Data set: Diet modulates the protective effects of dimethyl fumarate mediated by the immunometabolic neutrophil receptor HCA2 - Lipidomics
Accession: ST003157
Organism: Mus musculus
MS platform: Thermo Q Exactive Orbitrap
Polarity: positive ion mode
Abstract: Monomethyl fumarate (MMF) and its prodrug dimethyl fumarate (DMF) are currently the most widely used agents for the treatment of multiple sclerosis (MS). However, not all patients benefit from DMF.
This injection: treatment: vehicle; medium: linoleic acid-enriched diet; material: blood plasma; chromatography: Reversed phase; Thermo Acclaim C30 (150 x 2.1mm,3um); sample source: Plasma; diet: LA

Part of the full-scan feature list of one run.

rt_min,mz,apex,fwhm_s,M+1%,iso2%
18.08,699.598,7.8e5,12,46,-
18.08,893.664,4.3e5,9,-,-
18.11,711.570,2.1e6,16,50,15
18.11,837.655,6.7e5,12,56,-
18.11,1355.233,2.4e5,10,-,-
18.11,671.577,2.3e5,14,-,-
18.15,703.586,1.2e7,10,44,11
18.15,698.631,8.1e6,10,46,12
18.15,481.426,1.9e6,10,33,6
18.15,719.560,8.3e5,10,52,-
18.15,1384.183,5.9e5,10,82,42
18.15,453.394,3.0e5,10,34,-
18.15,1448.213,2.6e5,12,84,58
18.15,1128.858,2.6e5,21,73,-
18.15,517.426,2.1e5,14,29,-
18.15,1422.199,2.0e5,14,87,49
18.17,817.633,1.0e7,10,58,17
18.17,812.678,9.7e6,10,61,19
18.17,729.601,4.6e6,10,47,12
18.17,872.711,4.0e6,18,53,16
18.17,724.646,3.8e6,10,52,14
18.17,833.607,1.3e6,10,68,28
18.17,507.441,8.7e5,12,40,-
18.17,745.576,3.9e5,10,47,-
18.17,1410.197,3.6e5,10,90,41
18.17,863.674,3.0e5,28,57,-
18.17,661.556,2.8e5,14,58,-
18.17,1498.229,2.4e5,7,104,-
18.17,1052.827,2.3e5,16,61,27
18.21,1068.351,2.1e6,10,103,102
18.21,894.695,4.0e5,20,57,-
18.21,1078.843,2.3e5,25,72,33
18.24,838.693,1.3e6,12,51,19
18.24,843.648,1.1e6,12,54,18
18.24,1014.788,6.0e5,13,65,-
18.24,789.657,5.9e5,11,63,-
18.24,1036.769,3.7e5,14,66,-
18.24,858.723,3.6e5,26,39,-
18.24,800.678,2.8e5,8,-,-
18.24,1058.752,2.4e5,11,59,-
18.24,966.754,2.3e5,14,74,35
18.24,1031.818,2.3e5,14,-,-
18.28,767.617,8.7e6,25,50,14
18.28,762.661,7.6e6,28,53,-
18.28,783.593,8.0e5,28,-,-
18.28,1203.338,7.6e5,8,94,66
18.28,1202.337,6.2e5,11,-,-
18.28,784.703,4.0e5,13,50,-
18.28,810.719,3.7e5,16,53,-
18.28,805.633,3.5e5,8,53,-
18.28,922.725,3.3e5,17,64,-
18.31,674.643,8.5e6,11,46,12
18.31,634.650,1.4e6,11,46,-
18.31,622.650,7.4e5,11,43,-
18.31,770.700,4.6e5,11,50,-
18.31,644.632,3.3e5,9,-,-
18.31,730.708,2.2e5,9,59,-
18.35,652.661,7.0e6,11,47,12
18.35,1469.265,9.0e5,9,95,54
18.35,846.731,8.6e5,9,58,-
18.35,755.617,6.5e5,15,58,11
18.35,750.661,6.4e5,15,62,15
18.35,782.688,4.8e5,17,48,-
18.35,1563.243,4.3e5,9,50,-
18.35,787.643,3.7e5,19,-,-
18.35,806.739,3.2e5,11,67,-
18.35,1004.810,2.5e5,11,69,-
18.35,1104.859,2.1e5,20,70,27
18.35,824.749,2.0e5,7,-,-
18.39,864.708,4.0e6,10,60,19
18.39,869.663,3.2e6,10,55,19
18.39,833.584,2.7e6,10,64,19
18.39,854.677,1.4e6,10,60,-
18.39,1612.233,1.4e6,9,121,77
18.39,633.522,6.9e5,11,50,-
18.39,853.682,6.6e5,10,-,-
18.39,713.550,5.2e5,10,59,-
18.39,777.619,4.9e5,10,-,-
18.39,841.688,4.5e5,18,-,-
18.39,840.685,4.5e5,10,-,-
18.39,808.704,3.7e5,19,43,-
18.39,885.637,3.7e5,10,76,28
18.39,603.441,3.5e5,9,-,-
18.39,645.488,3.4e5,10,47,-
18.39,671.504,2.8e5,8,-,-
18.39,763.606,2.5e5,10,-,-
18.39,796.708,2.5e5,12,-,-
18.39,659.504,2.3e5,10,-,-
18.39,535.378,2.2e5,8,-,-
18.43,941.807,4.0e5,16,70,23
18.43,696.687,3.9e5,12,40,-
18.43,444.929,2.0e5,42,-,-
18.46,687.569,1.4e6,12,51,-
18.46,718.669,3.5e5,14,53,-
18.46,969.829,2.5e5,14,33,-
18.46,1481.266,2.4e5,12,99,-
18.49,686.643,4.0e6,9,47,11
18.49,646.650,2.1e6,11,46,11
18.49,664.661,9.7e5,9,42,12
18.49,1012.771,6.8e5,12,61,-
18.49,1034.754,4.7e5,9,61,-
18.49,992.800,4.0e5,14,37,-
18.49,650.645,3.5e5,9,-,-
18.49,1588.255,3.0e5,7,92,-
18.49,370.355,2.0e5,28,-,-
18.52,793.632,1.0e7,9,56,-
18.52,809.607,1.1e6,7,-,-
18.52,750.733,3.0e5,7,-,-
18.52,571.473,2.8e5,7,-,-
18.52,543.441,2.7e5,9,-,-
18.54,820.650,1.0e6,6,33,-
18.61,733.573,1.0e7,17,56,20
18.61,854.742,3.6e6,13,-,-
18.61,855.744,3.6e6,10,-,-
18.61,1454.196,3.6e6,15,-,-
18.61,859.697,3.0e6,13,58,-
18.61,1430.187,2.8e6,10,34,-
18.61,353.298,7.7e5,10,-,-
18.65,759.588,7.7e6,15,50,26
18.65,739.607,4.4e6,10,-,-
18.65,739.731,4.1e6,10,-,-
18.65,1506.211,2.9e6,11,110,-
18.65,1498.188,1.2e6,10,-,-
18.65,947.577,1.2e6,15,-,-
18.69,712.579,1.3e7,13,45,-
18.69,712.710,8.9e6,13,-,-
18.69,738.590,8.1e6,13,63,-
18.69,721.632,6.8e6,13,55,23
18.69,1428.182,4.6e6,13,-,-
18.69,1480.201,3.5e6,13,77,65
18.69,780.683,3.2e6,8,-,-
18.69,779.686,2.9e6,13,-,-
18.69,921.561,1.7e6,13,-,-
18.69,1142.364,1.6e6,6,-,-
18.69,775.557,1.3e6,15,-,-
18.69,1533.229,1.1e6,11,-,-
18.69,789.618,9.6e5,21,-,-
18.69,265.571,7.9e5,10,-,-
18.71,785.586,6.1e6,13,55,-
18.71,811.600,3.9e6,13,46,-
18.71,753.670,3.8e6,13,67,28
18.71,1455.199,3.2e6,13,59,-
18.71,717.533,1.4e6,17,-,-
18.71,828.592,9.8e5,15,-,-
18.71,353.047,6.1e5,13,-,-
18.75,524.475,8.0e6,8,22,-
18.75,465.392,4.2e6,11,-,-
18.75,840.706,3.5e6,19,73,-
18.75,411.346,2.3e6,9,-,-
18.75,685.614,7.9e5,21,-,-
18.80,1485.300,5.0e6,11,122,59
18.80,1511.316,2.9e6,9,99,-
18.80,577.518,2.4e6,9,53,-
18.80,747.650,1.5e6,9,-,-
18.80,890.720,1.2e6,7,-,-
18.80,1156.887,5.4e5,14,-,-
18.80,784.586,4.2e5,40,-,-
18.83,814.690,7.5e6,9,63,-
18.83,785.606,6.9e6,10,64,28
18.83,819.645,2.7e6,10,70,-
18.83,636.664,2.5e6,7,-,-
18.83,551.503,1.9e6,7,29,-
18.83,573.487,1.8e6,10,-,-
18.83,1328.191,1.4e6,10,81,-
18.83,601.518,1.2e6,10,-,-
18.83,1354.202,1.2e6,21,129,-
18.83,837.617,1.1e6,9,-,-
18.83,805.702,1.1e6,7,-,-
18.83,603.533,9.6e5,9,-,-
18.83,1130.869,8.1e5,15,-,-
18.83,807.698,8.1e5,7,-,-
18.83,619.600,6.4e5,13,-,-
18.83,1514.250,3.9e5,6,-,-
18.83,1537.333,3.8e5,7,-,-
18.83,667.680,2.9e5,7,-,-
18.83,882.727,2.9e5,11,-,-
18.87,1542.288,3.1e6,10,97,59
18.87,575.503,2.4e6,13,41,-
18.87,491.409,1.9e6,10,-,-
18.87,1380.223,1.3e6,13,94,-
18.87,811.624,9.3e5,28,78,-
18.87,593.586,8.3e5,10,-,-
18.87,1406.237,6.8e5,7,-,-
18.87,628.622,6.8e5,8,-,-
18.87,810.600,6.2e5,36,-,-
18.87,684.613,5.4e5,28,-,-
18.87,1567.291,4.5e5,7,147,-
18.87,611.597,3.7e5,8,-,-
18.87,854.608,2.5e5,8,-,-
18.90,633.579,2.8e6,11,36,8
18.90,659.594,1.5e6,14,49,-
18.90,1478.258,3.4e5,7,103,-
18.90,814.631,2.3e5,28,-,-
18.92,1382.175,7.6e5,8,97,55
18.92,1330.140,4.7e5,8,96,-
18.92,685.552,3.8e5,12,-,-
18.92,1042.842,2.5e5,7,-,-
18.92,580.904,2.3e5,35,-,-
18.96,635.538,1.1e6,10,39,-
18.96,1458.209,5.3e5,10,121,53
